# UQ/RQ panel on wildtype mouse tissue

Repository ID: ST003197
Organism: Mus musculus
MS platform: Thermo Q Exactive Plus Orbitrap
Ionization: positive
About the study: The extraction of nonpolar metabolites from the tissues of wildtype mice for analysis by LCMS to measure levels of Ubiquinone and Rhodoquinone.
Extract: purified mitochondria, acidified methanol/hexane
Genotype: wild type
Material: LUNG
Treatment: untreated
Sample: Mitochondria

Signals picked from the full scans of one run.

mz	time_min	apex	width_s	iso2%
613.521	4.60	2.7e4	2	-
929.730	4.60	2.6e4	2	-
670.441	4.61	5.0e4	3	-
668.621	4.61	4.6e4	4	-
631.568	4.61	4.5e4	6	-
630.561	4.61	4.1e4	5	-
797.674	4.61	2.8e4	4	-
971.748	4.61	2.0e4	4	-
951.784	4.61	1.9e4	5	-
817.582	4.62	5.5e4	2	-
807.688	4.62	3.4e4	6	-
639.580	4.62	2.7e4	2	-
751.534	4.62	2.4e4	2	-
607.474	4.62	2.0e4	4	-
627.453	4.62	2.0e4	4	-
809.572	4.62	1.6e4	2	-
688.604	4.63	5.4e4	5	-
816.632	4.63	5.1e4	4	-
869.741	4.63	4.0e4	4	-
689.628	4.63	3.6e4	4	-
790.680	4.63	3.5e4	5	-
807.558	4.63	2.6e4	2	-
690.621	4.63	2.0e4	6	-
938.769	4.64	3.8e4	5	-
863.610	4.64	3.8e4	5	-
910.733	4.64	3.1e4	4	-
769.474	4.64	3.1e4	4	-
848.724	4.64	2.8e4	5	-
849.738	4.64	1.8e4	6	-
944.741	4.65	4.7e4	7	-
931.740	4.65	4.7e4	2	-
620.542	4.65	4.5e4	6	-
789.593	4.65	4.4e4	4	-
635.428	4.65	4.2e4	4	-
890.739	4.65	3.6e4	5	-
937.764	4.65	3.5e4	3	-
761.577	4.65	3.1e4	4	-
632.472	4.65	2.9e4	4	-
621.975	4.65	2.7e4	3	-
650.438	4.65	2.2e4	4	-
635.985	4.65	2.1e4	3	-
655.379	4.65	1.6e4	7	-
743.625	4.66	5.5e4	6	-
629.567	4.66	4.8e4	4	-
805.573	4.66	4.6e4	3	-
777.558	4.66	4.5e4	5	-
748.555	4.66	3.8e4	4	-
632.562	4.66	1.6e4	6	-
928.265	4.67	4.6e4	2	-
836.713	4.68	5.2e4	6	-
862.626	4.68	3.6e4	4	-
797.530	4.68	3.4e4	4	-
666.343	4.71	4.9e4	3	-
756.349	4.71	4.0e4	4	-
850.380	4.72	5.4e4	5	-
900.728	4.72	5.1e4	5	-
608.497	4.72	5.0e4	5	-
838.408	4.72	3.7e4	3	-
670.410	4.73	4.8e4	5	-
857.331	4.73	4.7e4	5	-
679.463	4.75	5.4e4	8	-
642.507	4.75	5.1e4	3	-
810.540	4.75	4.2e4	6	-
616.466	4.75	4.2e4	298	-
886.701	4.75	3.9e4	3	-
628.500	4.76	5.1e4	9	-
760.206	4.76	3.5e4	2	-
946.745	4.76	3.3e4	12	-
656.519	4.76	2.9e4	4	-
782.656	4.77	4.9e4	4	-
787.598	4.77	4.5e4	9	-
931.712	4.77	4.0e4	4	-
856.689	4.77	4.0e4	4	-
871.707	4.77	3.9e4	5	-
826.684	4.77	3.3e4	7	-
611.466	4.77	3.1e4	4	-
824.694	4.77	2.4e4	3	-
973.755	4.77	2.2e4	4	-
655.571	4.77	1.8e4	5	-
924.266	4.77	1.6e4	2	-
719.653	4.77	1.6e4	4	-
896.739	4.78	5.3e4	10	-
743.625	4.78	5.0e4	4	-
800.665	4.78	4.1e4	3	-
701.527	4.78	3.9e4	3	-
716.638	4.78	3.9e4	3	-
820.725	4.78	3.7e4	8	-
958.748	4.78	3.5e4	4	-
798.675	4.78	3.4e4	11	-
796.679	4.78	3.2e4	4	-
933.710	4.78	2.8e4	10	-
849.589	4.78	2.8e4	4	-
904.739	4.78	2.6e4	5	-
861.494	4.78	1.6e4	4	-
894.730	4.79	5.2e4	6	-
749.673	4.79	5.2e4	6	-
785.671	4.79	5.1e4	6	-
754.631	4.79	4.7e4	3	-
794.698	4.79	4.6e4	5	-
919.714	4.79	4.3e4	23	-
960.763	4.79	3.6e4	4	-
899.746	4.79	3.3e4	24	-
969.739	4.79	2.7e4	2	-
781.588	4.79	2.6e4	4	-
964.720	4.79	2.4e4	3	-
637.604	4.79	2.2e4	3	-
720.531	4.79	1.7e4	9	-
732.638	4.79	1.6e4	2	-
650.613	4.80	5.4e4	7	-
850.758	4.80	5.3e4	3	-
722.656	4.80	5.2e4	9	-
802.661	4.80	5.2e4	7	-
658.500	4.80	5.1e4	4	-
926.755	4.80	4.9e4	7	-
750.665	4.80	4.8e4	4	-
689.521	4.80	4.8e4	4	-
922.756	4.80	4.8e4	7	-
786.608	4.80	4.8e4	3	-
775.567	4.80	4.6e4	9	-
870.720	4.80	4.5e4	7	-
915.725	4.80	4.4e4	7	-
766.514	4.80	4.4e4	7	-
789.616	4.80	4.3e4	9	-
778.706	4.80	4.3e4	11	-
868.717	4.80	4.2e4	14	-
635.464	4.80	4.1e4	23	-
867.705	4.80	3.8e4	6	-
853.712	4.80	3.6e4	6	-
702.534	4.80	3.4e4	29	-
925.772	4.80	3.3e4	7	-
955.768	4.80	3.2e4	7	-
764.685	4.80	3.2e4	4	-
636.995	4.80	3.1e4	3	-
970.760	4.80	2.9e4	10	-
687.568	4.80	2.8e4	4	-
954.785	4.80	2.8e4	6	-
874.734	4.80	2.6e4	4	-
851.736	4.80	2.5e4	8	-
759.648	4.80	2.3e4	6	-
731.602	4.80	2.3e4	4	-
630.497	4.80	2.3e4	3	-
807.590	4.80	2.3e4	4	-
609.502	4.80	2.1e4	4	-
984.782	4.80	2.0e4	6	-
986.759	4.80	1.8e4	3	-
879.593	4.80	1.5e4	4	-
747.570	4.81	5.0e4	5	-
739.501	4.81	4.7e4	2	-
633.482	4.81	4.5e4	3	-
911.737	4.81	4.4e4	4	89
858.671	4.81	4.1e4	6	-
830.673	4.81	4.0e4	5	-
846.625	4.81	3.9e4	6	-
884.717	4.81	3.9e4	9	-
855.715	4.81	3.8e4	8	-
725.618	4.81	3.7e4	4	-
801.631	4.81	3.6e4	7	-
918.730	4.81	3.6e4	6	-
917.712	4.81	3.5e4	4	-
688.631	4.81	3.5e4	6	-
774.683	4.81	3.4e4	4	-
619.528	4.81	3.4e4	6	-
693.666	4.81	3.4e4	12	-
825.688	4.81	2.6e4	6	-
768.662	4.81	2.6e4	11	-
624.484	4.81	2.4e4	3	-
967.780	4.81	2.4e4	6	-
665.587	4.81	2.1e4	4	-
606.459	4.81	1.5e4	3	-
851.596	4.81	1.4e4	3	-
840.695	4.82	5.2e4	5	-
621.433	4.82	4.7e4	9	-
742.631	4.82	4.5e4	5	-
941.740	4.82	4.3e4	11	-
962.802	4.82	4.2e4	3	-
909.722	4.82	3.8e4	4	-
898.760	4.82	3.3e4	4	-
882.702	4.82	3.2e4	8	-
902.709	4.82	3.1e4	4	-
726.611	4.82	2.7e4	8	-
878.752	4.82	2.6e4	6	-
689.626	4.82	2.6e4	6	-
678.589	4.82	2.5e4	5	-
864.755	4.82	2.5e4	7	-
890.757	4.82	2.3e4	6	-
821.731	4.82	2.2e4	9	-
889.692	4.82	2.2e4	6	-
991.718	4.82	1.9e4	7	-
837.733	4.82	1.8e4	3	-
816.670	4.83	4.6e4	10	-
883.704	4.83	4.2e4	6	-
716.539	4.83	4.2e4	12	-
727.614	4.83	4.1e4	8	-
740.506	4.83	3.9e4	4	-
724.628	4.83	3.8e4	6	-
926.766	4.83	3.3e4	6	-
696.641	4.83	3.1e4	5	-
901.722	4.83	3.1e4	9	-
710.645	4.83	3.0e4	6	-
939.770	4.83	3.0e4	10	-
